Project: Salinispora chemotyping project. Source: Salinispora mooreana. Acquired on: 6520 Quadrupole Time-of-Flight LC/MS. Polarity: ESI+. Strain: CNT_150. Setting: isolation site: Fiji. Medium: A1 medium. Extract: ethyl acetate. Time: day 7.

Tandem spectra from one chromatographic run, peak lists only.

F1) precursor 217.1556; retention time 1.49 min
Dominant (over 30%)	102.0917
Intermediate (5 to 30%)	130.0644 176.2693

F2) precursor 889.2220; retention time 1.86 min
Dominant (over 30%)	445.1161
Intermediate (5 to 30%)	446.1147 889.2278
Minor (up to 5%)	287.0654 442.2941 442.6510 445.2320 445.3587 455.8527

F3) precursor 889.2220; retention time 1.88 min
Dominant (over 30%)	445.1152
Intermediate (5 to 30%)	445.0701 445.1806 446.1214 446.1490 467.0648 889.2285
Minor (up to 5%)	442.4027 445.2308 445.7681 445.9152

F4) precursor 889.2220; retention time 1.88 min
Dominant (over 30%)	105.0336 177.0551 207.0641 231.0554 251.0528 295.0952 323.0720 427.1033 445.1204
Intermediate (5 to 30%)	177.0833 227.0305 227.0530 231.0992 235.0676 252.0685 295.1395 391.0826 409.0987 424.4447 445.2711 445.2980 650.3475
Minor (up to 5%)	442.6731

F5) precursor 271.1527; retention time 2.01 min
Dominant (over 30%)	165.0892
Intermediate (5 to 30%)	122.0448 164.1858 164.9134 165.1324 171.0115 171.0241 271.1560

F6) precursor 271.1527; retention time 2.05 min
Dominant (over 30%)	154.0902 165.0884 195.0970
Intermediate (5 to 30%)	125.0324 154.1176
Minor (up to 5%)	165.1929

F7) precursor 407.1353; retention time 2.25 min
Dominant (over 30%)	123.0418 125.0228 141.0557 149.0234
Intermediate (5 to 30%)	115.0366 123.0888 141.0825 143.0312 147.0125 149.0489 161.0452 167.0290 211.0580 229.0509 261.0748
Minor (up to 5%)	141.1031 202.7873 229.7429 329.0222 352.3730

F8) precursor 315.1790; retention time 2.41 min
Dominant (over 30%)	163.0727 177.0894 207.0980
Intermediate (5 to 30%)	163.0461 164.0668 291.7419
Minor (up to 5%)	163.1263

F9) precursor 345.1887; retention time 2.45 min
Dominant (over 30%)	163.0746 164.0746 177.0879
Intermediate (5 to 30%)	130.0750 164.1055 178.0984 207.0919 239.1236
Minor (up to 5%)	177.1322 205.8462 207.1312

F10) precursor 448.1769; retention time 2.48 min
Dominant (over 30%)	105.0340 152.0709 177.0538
Intermediate (5 to 30%)	107.0463 109.0631 191.0789 201.0699 209.9835 219.0871 235.0753 237.0802 237.2240 252.0345 257.0375 258.1118 305.0855 319.1130 430.1579
Minor (up to 5%)	105.0759 147.0423 177.0866 177.1171 201.1023 282.1218 293.0806 310.1192 319.1438

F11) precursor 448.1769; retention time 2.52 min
Dominant (over 30%)	111.0013 124.0741 151.0775 152.0697 224.0758 237.0887 281.0779
Intermediate (5 to 30%)	105.0372 110.1266 123.0773 151.1316 171.0833 203.0865 215.0308 221.0989 221.1253 224.0948 253.0935 263.0759 263.3170 286.1434 293.0816 386.1594 430.1489
Minor (up to 5%)	171.9534

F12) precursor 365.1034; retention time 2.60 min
Dominant (over 30%)	105.0328 159.0431 219.0774
Intermediate (5 to 30%)	135.0408 147.0450 191.0839 204.0365 218.0691
Minor (up to 5%)	147.0716 159.0811 177.0546 243.0367

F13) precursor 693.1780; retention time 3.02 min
Dominant (over 30%)	287.0709 301.0807 303.1051 347.0909
Intermediate (5 to 30%)	287.9032 288.0745 288.2990 289.7706 303.1380
Minor (up to 5%)	262.0973 287.9918 329.2621

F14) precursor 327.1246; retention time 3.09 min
Dominant (over 30%)	327.1230
Intermediate (5 to 30%)	175.1436 185.0570 225.0873 227.1070 239.1080 241.1207 243.1003 253.0464 267.0974 285.1135 309.1061
Minor (up to 5%)	168.0652 168.1434 190.2332 251.7313 264.1088 271.3106 325.0544

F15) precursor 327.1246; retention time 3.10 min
Dominant (over 30%)	139.0483 180.0877 183.0777 185.0528 197.0595 197.0943 221.0604 224.0778 225.0933 230.0741
Intermediate (5 to 30%)	151.0480 183.0918 185.1042 208.8324 215.0993 221.1165 228.0780 230.1124 230.2590 250.0614 250.0779
Minor (up to 5%)	274.8239

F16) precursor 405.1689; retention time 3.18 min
Dominant (over 30%)	109.0629 137.0599
Intermediate (5 to 30%)	131.0277 207.1028 349.8943

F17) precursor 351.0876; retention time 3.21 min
Dominant (over 30%)	105.0332
Intermediate (5 to 30%)	105.1080 153.0887 163.0340 163.0455 189.0165 189.1794 235.1320
Minor (up to 5%)	104.8919 107.0338 149.9935

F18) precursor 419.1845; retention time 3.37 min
Dominant (over 30%)	235.0374
Intermediate (5 to 30%)	109.0642 121.1015 137.0598 149.1311 151.0742 236.0445 249.0521 250.0558 263.0678
Minor (up to 5%)	107.0869 109.0811 109.1029 121.1291 148.9682 151.0992 153.1206

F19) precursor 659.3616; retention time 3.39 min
Dominant (over 30%)	177.0904 207.0989 269.1355 283.1096 283.1526 359.2057 627.2980 627.3404 629.3433
Intermediate (5 to 30%)	108.9572 140.9833 195.1340 283.9422 311.6804 325.6604 359.8113 359.9647 478.5121 522.6041 597.3090 597.7027 607.2515

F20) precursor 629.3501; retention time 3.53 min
Dominant (over 30%)	207.0987 283.1518
Intermediate (5 to 30%)	177.0888 283.2341 284.1314 284.1545 315.1778
Minor (up to 5%)	207.1563 207.2164 281.7021 283.2013 284.1017 320.9803

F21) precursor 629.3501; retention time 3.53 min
Dominant (over 30%)	177.0896 207.1006
Intermediate (5 to 30%)	206.0609 253.1412 283.1492 283.1641
Minor (up to 5%)	175.9922 177.1503 177.2219 206.0759 501.6120

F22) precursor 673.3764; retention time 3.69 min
Dominant (over 30%)	207.0977 283.1524 359.2048 673.3766
Intermediate (5 to 30%)	359.2599 359.8549 667.7510
Minor (up to 5%)	207.2475 283.2294 359.3034 359.8069

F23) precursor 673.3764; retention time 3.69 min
Dominant (over 30%)	207.0977 283.1519 359.2069
Intermediate (5 to 30%)	177.0883 207.0581 207.1238 208.0951 283.0986 329.1952 359.8181 673.3730
Minor (up to 5%)	283.2346 283.7499 357.0885 360.8477 567.3050

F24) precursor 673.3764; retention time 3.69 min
Dominant (over 30%)	177.0879 207.1004
Intermediate (5 to 30%)	177.0463 207.0784 253.1695 283.1172 283.1505
Minor (up to 5%)	206.1208 239.2743 329.1989

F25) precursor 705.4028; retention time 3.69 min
Dominant (over 30%)	283.1510 359.2097 673.3791
Intermediate (5 to 30%)	207.0944 360.2086 674.3859
Minor (up to 5%)	186.9789 283.2812 359.8516 500.3814 670.8742 673.4993 673.7388 673.8969 674.0582 674.5700

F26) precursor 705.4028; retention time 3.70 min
Dominant (over 30%)	207.1015 283.1526 359.2036 673.3821
Intermediate (5 to 30%)	283.2285 284.1443 284.1602 563.2494 674.3771
Minor (up to 5%)	313.1610 359.3562 670.3977 674.0143

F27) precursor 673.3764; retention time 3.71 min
Dominant (over 30%)	283.1479 359.2033 673.3787
Intermediate (5 to 30%)	177.0887 207.0915 284.1575
Minor (up to 5%)	124.0713 282.2660 283.2285

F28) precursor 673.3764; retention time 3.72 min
Dominant (over 30%)	283.1558
Intermediate (5 to 30%)	207.0997 253.1357 284.1599 360.2161
Minor (up to 5%)	207.1665 253.1523 283.2168 283.2403 284.2013

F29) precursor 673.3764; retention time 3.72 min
Dominant (over 30%)	177.0880 207.0984 283.1507
Intermediate (5 to 30%)	177.1261 178.0873 207.2314
Minor (up to 5%)	176.2170 206.0182 206.8458 207.1713 208.8610

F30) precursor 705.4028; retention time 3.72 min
Dominant (over 30%)	359.2039 673.3720
Intermediate (5 to 30%)	207.0912 283.1473 359.1310 359.1518 674.2311 674.3730 674.5502
Minor (up to 5%)	283.0983 283.9432 359.3101 359.3694 673.2918 673.8970 673.9383 674.4480

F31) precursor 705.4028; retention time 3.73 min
Dominant (over 30%)	207.0956 283.1539 284.1590 359.2017
Intermediate (5 to 30%)	357.1712 359.2506 673.3652
Minor (up to 5%)	284.3423 659.1016

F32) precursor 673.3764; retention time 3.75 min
Dominant (over 30%)	207.1020 283.1504
Intermediate (5 to 30%)	359.2115 673.3709
Minor (up to 5%)	458.6678 568.8713 641.2889

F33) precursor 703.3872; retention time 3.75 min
Dominant (over 30%)	359.2060 703.3828
Intermediate (5 to 30%)	177.0884 283.1555 359.1518 674.3590
Minor (up to 5%)	122.0794 142.1799 283.3281 359.2441 414.8007 623.5398 673.3730 673.6169 673.6530 698.6847 699.9306 701.4355

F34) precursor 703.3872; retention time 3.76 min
Dominant (over 30%)	177.0871 207.1013 283.1536
Intermediate (5 to 30%)	177.1203 178.0942 643.0380
Minor (up to 5%)	252.2519 406.8802 475.6696

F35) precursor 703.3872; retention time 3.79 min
Dominant (over 30%)	177.0904 207.0913 283.1525 359.2049
Intermediate (5 to 30%)	177.1157 231.8510 283.1886 357.2950 398.4317 564.9277 703.3801
Minor (up to 5%)	283.3222 410.2081

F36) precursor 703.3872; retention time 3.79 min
Dominant (over 30%)	207.0981 253.1370 283.1557
Intermediate (5 to 30%)	177.0870 177.8529 309.0959 309.1162 329.1990 597.2349
Minor (up to 5%)	205.8512 207.1713

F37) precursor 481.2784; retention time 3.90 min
Dominant (over 30%)	177.0878 207.0997 253.1392 283.1555
Intermediate (5 to 30%)	178.0893 208.1029 221.1114 235.0337 239.1290 373.1967
Minor (up to 5%)	160.1138 161.9418 164.0832 206.0110 207.2466 283.2039 297.1415 297.2120 298.1432 311.1088 329.1985 341.1739 373.7926 469.3462
